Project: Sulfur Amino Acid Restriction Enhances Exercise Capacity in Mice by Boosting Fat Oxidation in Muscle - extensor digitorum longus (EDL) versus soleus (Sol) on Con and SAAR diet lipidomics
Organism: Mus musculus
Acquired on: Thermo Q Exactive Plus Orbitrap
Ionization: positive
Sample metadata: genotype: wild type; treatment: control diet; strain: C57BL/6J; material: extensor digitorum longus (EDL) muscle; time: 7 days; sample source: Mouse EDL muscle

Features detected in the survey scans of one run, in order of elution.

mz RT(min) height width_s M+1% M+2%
519.442 15.53 2.6e5 6 - -
618.513 15.53 2.6e5 14 - -
772.730 15.55 2.0e6 17 61 17
758.714 15.55 1.7e6 17 51 -
784.729 15.55 1.5e6 14 55 -
802.740 15.55 1.4e6 19 63 -
746.677 15.55 1.4e6 12 56 14
759.672 15.55 1.1e6 32 - -
730.682 15.55 8.2e5 15 56 -
786.745 15.55 7.4e5 18 71 -
728.703 15.55 7.2e5 7 52 -
758.650 15.55 5.5e5 8 - -
432.347 15.55 4.8e5 7 - -
783.672 15.55 4.5e5 11 49 -
743.678 15.55 4.1e5 35 - -
740.703 15.55 3.9e5 6 - -
697.365 15.55 3.7e5 21 - -
790.703 15.55 3.6e5 11 64 -
780.756 15.55 3.4e5 11 - -
708.577 15.55 3.2e5 19 44 -
596.525 15.55 2.9e5 7 - -
536.468 15.55 2.9e5 8 - -
742.720 15.55 2.8e5 6 - -
512.301 15.55 2.7e5 24 - -
800.556 15.57 1.7e6 11 52 -
501.322 15.57 1.2e6 10 30 -
658.541 15.57 1.0e6 11 39 -
376.211 15.57 6.0e5 33 - -
818.567 15.57 5.9e5 17 47 -
730.655 15.57 3.2e5 36 - -
532.439 15.60 1.6e6 7 - -
864.647 15.60 1.2e6 17 63 -
515.413 15.60 8.5e5 10 26 -
830.647 15.60 7.2e5 6 - -
841.651 15.60 6.3e5 15 - -
384.326 15.60 5.3e5 37 - -
790.656 15.60 3.4e5 7 - -
589.480 15.62 5.2e5 7 - -
790.536 15.62 4.6e5 10 - -
754.572 15.64 2.4e6 17 28 -
772.585 15.64 2.3e6 12 61 -
808.563 15.64 2.3e6 19 66 -
496.237 15.64 1.1e6 12 - -
790.553 15.64 7.5e5 22 60 -
787.554 15.64 5.0e5 17 - -
767.555 15.64 4.0e5 8 - -
794.547 15.67 1.7e6 17 - -
800.537 15.67 1.1e6 15 - -
694.494 15.67 1.1e6 19 49 -
775.545 15.67 1.1e6 24 - -
802.537 15.67 7.8e5 7 - -
711.520 15.67 6.1e5 17 - -
805.572 15.67 5.9e5 18 - -
701.410 15.67 5.4e5 12 - -
665.096 15.67 4.4e5 8 - -
647.419 15.67 3.6e5 12 - -
667.446 15.67 3.6e5 10 - -
663.210 15.67 3.4e5 11 66 -
778.553 15.69 2.0e6 14 53 -
664.009 15.69 1.8e6 8 37 17
790.574 15.69 1.7e6 18 50 -
387.135 15.69 1.6e6 10 28 -
552.310 15.69 1.0e6 10 - -
772.621 15.69 9.5e5 11 58 -
749.901 15.69 7.3e5 18 - -
549.488 15.69 7.2e5 18 - -
648.427 15.69 4.9e5 12 - -
842.567 15.69 4.9e5 7 - -
591.347 15.69 4.6e5 11 - -
309.067 15.69 4.2e5 10 - -
499.261 15.71 2.2e6 11 32 -
555.324 15.71 2.0e6 11 - -
809.650 15.71 1.8e6 8 57 -
443.198 15.71 1.7e6 10 25 -
363.172 15.71 1.5e6 11 - -
611.385 15.71 7.4e5 10 - -
763.897 15.71 5.1e5 17 - -
679.911 15.71 5.0e5 12 - -
761.501 15.71 4.4e5 6 - -
311.104 15.71 3.9e5 11 - -
661.824 15.71 3.8e5 7 - -
774.636 15.74 2.0e6 8 49 -
633.402 15.74 6.1e5 10 - -
497.236 15.74 4.6e5 7 - -
718.616 15.74 3.9e5 49 - -
663.995 15.76 2.3e6 12 48 13
804.569 15.76 1.1e6 21 - -
823.582 15.76 9.9e5 21 39 -
795.552 15.76 9.7e5 18 - -
749.537 15.76 8.7e5 21 - -
550.491 15.76 6.2e5 8 - -
789.532 15.76 4.8e5 19 - -
668.468 15.76 4.1e5 11 - -
705.639 15.76 4.0e5 11 - -
710.518 15.78 2.5e6 19 - -
801.533 15.78 8.1e5 15 - -
738.522 15.78 7.0e5 19 69 -
751.210 15.78 5.5e5 14 51 -
556.327 15.78 5.4e5 12 - -
850.609 15.78 5.0e5 24 74 -
794.585 15.78 4.2e5 17 - -
765.245 15.78 3.8e5 10 - -
786.521 15.78 3.6e5 17 - -
681.041 15.78 3.6e5 14 - -
735.903 15.78 3.5e5 18 - -
794.566 15.78 3.1e5 8 - -
264.268 15.81 6.9e5 13 - -
822.599 15.81 6.8e5 10 52 -
818.584 15.81 4.1e5 18 - -
810.570 15.81 4.0e5 17 - -
708.555 15.81 3.9e5 13 51 -
814.422 15.81 3.3e5 8 - -
874.652 15.81 3.0e5 39 - -
790.631 15.83 2.1e6 11 48 19
892.694 15.83 6.7e5 22 60 -
523.436 15.83 6.5e5 10 36 -
787.516 15.83 5.0e5 13 - -
806.620 15.83 4.2e5 18 - -
812.940 15.83 3.2e5 6 - -
750.902 15.83 3.0e5 19 - -
684.576 15.83 2.9e5 8 - -
482.405 15.83 2.7e5 25 - -
822.578 15.85 1.9e6 21 - -
836.594 15.85 1.0e6 21 52 -
311.258 15.85 5.0e5 14 - -
454.367 15.85 3.4e5 10 - -
832.585 15.85 3.0e5 34 - -
501.322 15.85 2.9e5 7 - -
822.642 15.88 1.6e6 14 53 -
282.279 15.88 7.1e5 10 - -
920.725 15.88 4.7e5 22 80 -
638.609 15.88 4.1e5 8 - -
536.540 15.88 2.8e5 7 - -
562.556 15.90 1.3e6 10 35 -
828.650 15.90 1.1e6 11 52 16
572.525 15.90 7.6e5 11 41 -
686.572 15.90 7.1e5 6 53 -
310.310 15.90 6.0e5 8 - -
827.619 15.90 5.0e5 8 - -
589.556 15.90 4.6e5 10 - -
702.320 15.90 3.9e5 15 - -
385.273 15.90 3.8e5 8 - -
679.470 15.90 3.6e5 6 - -
539.446 15.90 3.4e5 8 50 -
495.441 15.90 3.2e5 11 - -
842.629 15.90 2.9e5 7 - -
811.605 15.90 2.8e5 38 - -
568.566 15.92 1.0e6 18 - -
593.514 15.92 6.4e5 10 37 -
849.600 15.92 5.8e5 11 - -
866.663 15.92 5.3e5 13 65 -
615.496 15.94 2.1e6 10 42 -
575.504 15.94 2.0e6 13 36 -
337.273 15.94 1.1e6 15 19 -
652.672 15.94 1.1e6 10 46 -
740.619 15.94 1.1e6 10 50 -
638.572 15.94 8.7e5 8 29 -
666.687 15.94 6.3e5 10 48 -
664.671 15.94 5.6e5 11 52 -
493.498 15.94 4.6e5 28 - -
430.376 15.94 4.5e5 22 - -
639.496 15.94 4.2e5 8 39 -
809.669 15.94 4.0e5 14 - -
779.444 15.94 3.3e5 20 55 -
617.514 15.94 3.1e5 6 - -
692.619 15.97 1.2e6 10 48 -
710.593 15.97 1.1e6 27 46 -
665.595 15.97 6.9e5 18 55 -
802.572 15.97 6.8e5 10 45 -
638.656 15.97 6.7e5 13 56 -
848.653 15.97 6.6e5 8 64 -
786.253 15.97 3.3e5 6 - -
694.707 15.97 2.8e5 7 - -
744.681 15.97 2.7e5 49 - -
480.514 15.99 1.1e6 8 32 -
839.700 15.99 9.3e5 10 52 -
838.630 15.99 4.9e5 10 60 -
811.666 15.99 4.2e5 6 - -
689.511 16.01 1.4e6 8 46 -
677.469 16.01 9.5e5 10 43 -
766.655 16.01 9.3e5 8 43 -
465.265 16.01 8.1e5 18 34 -
766.634 16.01 7.6e5 7 56 -
507.441 16.01 6.6e5 10 38 -
748.586 16.01 4.8e5 8 - -
667.530 16.01 3.0e5 7 - -
806.648 16.04 2.0e6 8 48 -
669.334 16.04 1.8e6 215 33 -
515.338 16.04 1.2e6 15 40 -
824.655 16.04 1.0e6 8 48 -
734.572 16.04 1.0e6 11 49 -
742.635 16.04 8.9e5 8 57 -
833.710 16.04 6.3e5 10 54 -
782.606 16.04 6.0e5 6 59 -
774.317 16.04 5.3e5 141 - -
734.739 16.04 4.9e5 13 50 -
712.587 16.04 4.2e5 8 - -
479.482 16.04 3.9e5 20 - -
762.624 16.04 3.4e5 11 - -
874.671 16.04 2.8e5 7 68 -
634.650 16.04 2.8e5 15 - -
804.817 16.04 2.5e5 18 67 -
598.541 16.06 1.3e6 10 39 -
665.511 16.06 1.2e6 10 51 -
339.289 16.06 1.0e6 21 23 -
826.572 16.06 8.1e5 13 51 -
643.530 16.06 6.9e5 10 44 -
837.682 16.06 6.2e5 11 43 -
640.624 16.06 3.8e5 8 52 -
688.588 16.06 3.7e5 7 56 -
445.367 16.06 3.5e5 24 - -
792.671 16.08 1.9e6 10 50 -
641.512 16.08 1.5e6 14 39 -
985.882 16.08 7.5e5 218 - -
501.430 16.08 6.6e5 8 29 -
619.530 16.08 6.1e5 14 36 -
650.536 16.08 3.8e5 15 - -
630.619 16.08 3.3e5 8 - -
750.782 16.08 3.1e5 8 61 -
538.539 16.08 2.6e5 200 - -
649.661 16.11 2.0e6 13 50 9
842.663 16.11 1.9e6 20 54 15
823.666 16.11 1.4e6 11 - -
718.634 16.11 1.0e6 10 45 -
736.766 16.11 6.4e5 14 62 -
664.587 16.11 6.1e5 11 - -
645.655 16.11 2.6e5 8 - -
774.601 16.13 1.9e6 11 45 12
722.750 16.13 4.3e5 8 44 -
564.499 16.13 3.7e5 6 - -
827.700 16.15 1.9e6 11 43 -
939.849 16.15 1.4e6 13 72 24
429.373 16.15 1.3e6 22 - -
756.590 16.15 1.2e6 20 49 -
601.520 16.15 9.1e5 13 37 -
830.606 16.15 9.1e5 10 47 -
523.436 16.15 6.4e5 10 - -
628.493 16.15 3.1e5 10 - -
796.666 16.18 1.6e6 10 51 -
664.696 16.18 1.3e6 10 60 -
947.912 16.18 9.6e5 13 71 24
824.671 16.18 4.5e5 10 - -
647.670 16.18 4.5e5 10 - -
836.658 16.20 2.0e6 11 55 11
552.572 16.20 1.1e6 11 46 -
711.381 16.20 2.7e5 10 - -
806.604 16.22 2.0e6 20 50 -
710.572 16.22 6.5e5 10 45 -
782.606 16.22 5.2e5 18 - -
691.528 16.22 4.4e5 10 - -
672.556 16.22 4.1e5 10 - -
742.620 16.22 3.1e5 11 - -
728.702 16.22 3.1e5 66 49 -
382.347 16.22 2.7e5 7 - -
770.750 16.25 1.9e6 14 48 15
768.734 16.25 1.7e6 11 45 -
520.473 16.25 1.5e6 10 36 -
576.572 16.25 1.2e6 10 54 -
642.603 16.25 9.2e5 11 45 -
658.597 16.25 8.1e5 113 25 -
808.664 16.25 7.0e5 10 41 -
714.687 16.25 6.9e5 17 54 -
698.255 16.25 6.4e5 8 54 43
727.683 16.25 5.8e5 8 52 -
607.470 16.25 5.5e5 10 - -
691.611 16.25 4.2e5 8 - -
742.719 16.27 2.3e6 14 52 16
786.682 16.27 2.0e6 10 52 15
742.589 16.27 8.3e5 10 57 41
624.556 16.27 6.5e5 14 44 -
656.619 16.27 6.3e5 11 59 38
800.617 16.27 5.0e5 13 55 -
691.485 16.27 4.6e5 10 50 -
906.849 16.27 4.2e5 10 - -
597.428 16.27 4.1e5 8 - -
788.640 16.27 4.0e5 10 56 -
728.573 16.27 4.0e5 8 - -
600.520 16.27 4.0e5 11 - -
700.608 16.27 3.7e5 27 - -
628.588 16.27 3.1e5 8 - -
828.588 16.27 3.0e5 10 - -
630.548 16.27 2.9e5 7 - -
868.679 16.29 1.0e6 11 49 -
507.514 16.29 9.4e5 17 40 -
762.593 16.29 2.9e5 13 - -
399.178 16.29 2.6e5 20 - -
812.698 16.32 2.0e6 10 53 -
756.635 16.32 9.8e5 11 46 -
776.654 16.32 7.1e5 10 46 -
834.680 16.32 6.7e5 7 48 -
386.342 16.32 6.4e5 11 - -
566.551 16.32 5.9e5 10 43 -
524.541 16.32 5.8e5 17 37 -
680.572 16.32 4.4e5 7 - -
808.621 16.32 4.1e5 10 66 -
965.865 16.32 3.6e5 18 80 -
846.730 16.32 2.8e5 48 - -
593.468 16.34 2.0e6 10 42 -
830.708 16.34 5.4e5 6 41 35
830.664 16.34 5.4e5 11 55 -
738.625 16.34 4.9e5 11 42 -
508.415 16.34 4.2e5 7 - -
739.704 16.34 3.2e5 52 - -
494.530 16.34 2.6e5 7 - -
486.394 16.36 1.8e6 8 33 -
820.664 16.36 1.3e6 8 46 -
682.636 16.36 6.4e5 8 42 -
780.671 16.36 4.7e5 7 - -
676.551 16.36 4.4e5 11 45 -
848.616 16.36 3.8e5 7 61 -
491.393 16.36 3.0e5 70 - -
640.588 16.39 2.4e6 8 45 -
897.268 16.39 4.2e5 6 - -
898.268 16.39 3.8e5 6 - -
633.486 16.39 3.8e5 8 - -
491.410 16.39 3.7e5 11 - -
634.577 16.39 2.9e5 14 - -
860.272 16.39 2.8e5 6 - -
777.468 16.41 2.1e6 10 52 11
743.678 16.41 5.5e5 41 - -
824.698 16.41 4.7e5 13 71 -
735.438 16.41 4.5e5 13 - -
874.632 16.41 3.6e5 8 - -
873.268 16.41 3.4e5 6 70 68
888.303 16.41 2.8e5 8 - -
626.535 16.43 2.2e6 10 40 -
620.597 16.43 9.8e5 15 43 -
760.675 16.43 9.4e5 70 30 -
802.669 16.43 6.5e5 13 58 -
732.591 16.43 5.1e5 10 50 -
602.587 16.43 3.9e5 13 - -
521.530 16.46 9.8e5 22 36 -
592.567 16.46 3.4e5 10 - -
688.634 16.46 2.8e5 223 - -
564.499 16.48 9.9e5 10 35 -
529.354 16.48 9.2e5 15 37 -
648.630 16.48 8.4e5 11 52 -
538.556 16.48 6.7e5 24 35 -
625.519 16.48 3.2e5 10 - -
782.650 16.48 3.1e5 13 - -
647.502 16.48 3.0e5 8 - -
841.715 16.50 1.8e6 11 51 14
385.273 16.50 1.2e6 11 27 -
627.452 16.50 8.7e5 8 39 -
490.389 16.50 8.6e5 105 - -
264.268 16.50 7.4e5 22 - -
702.649 16.50 5.9e5 73 49 -
587.457 16.50 3.7e5 8 - -
436.342 16.50 3.3e5 61 - -
791.708 16.50 3.3e5 105 - -
640.624 16.50 2.8e5 15 - -
628.603 16.53 1.3e6 10 52 -
792.629 16.53 7.5e5 11 56 -
668.596 16.53 2.8e5 8 - -
866.647 16.53 2.7e5 8 66 -
745.719 16.53 2.6e5 7 - -
758.606 16.55 1.6e6 11 45 -
666.640 16.55 1.0e6 13 46 -
764.640 16.55 9.3e5 14 47 -
630.513 16.55 3.6e5 92 - -
927.797 16.55 3.6e5 10 69 -
637.624 16.55 3.0e5 77 - -
807.476 16.57 2.0e6 11 42 -
720.650 16.57 1.3e6 13 50 -
691.527 16.57 1.1e6 10 52 -
730.352 16.57 1.0e6 11 33 -
768.651 16.57 8.0e5 10 56 -
621.546 16.57 7.7e5 11 33 -
818.664 16.57 7.6e5 10 51 -
848.668 16.57 6.7e5 28 - -
778.590 16.57 5.8e5 27 - -
714.604 16.57 5.4e5 8 - -
854.708 16.57 4.0e5 13 55 -
669.546 16.57 3.7e5 10 - -
692.704 16.57 3.7e5 10 49 -
708.650 16.57 3.4e5 14 - -
808.667 16.57 2.5e5 8 - -
680.703 16.60 1.8e6 10 51 10
603.535 16.60 1.8e6 11 42 -
643.528 16.60 1.5e6 13 44 -
600.557 16.60 1.2e6 10 36 -
694.719 16.60 1.0e6 10 43 -
666.603 16.60 1.0e6 13 - -
608.598 16.60 9.6e5 8 35 -
666.688 16.60 8.9e5 14 54 -
537.536 16.60 7.1e5 197 - -
668.562 16.60 7.0e5 10 44 -
594.546 16.60 2.7e5 13 - -
734.630 16.62 4.7e5 18 43 -
856.679 16.62 4.3e5 8 - -
722.629 16.62 3.3e5 10 47 -
565.519 16.62 2.7e5 11 - -
590.587 16.62 2.7e5 6 - -
667.527 16.64 1.9e6 10 48 -
341.305 16.64 1.6e6 11 25 -
744.651 16.64 1.5e6 10 51 -
947.912 16.64 1.4e6 14 60 19
645.546 16.64 1.1e6 10 35 -
690.604 16.64 9.4e5 8 44 -
736.752 16.64 3.5e5 7 - -
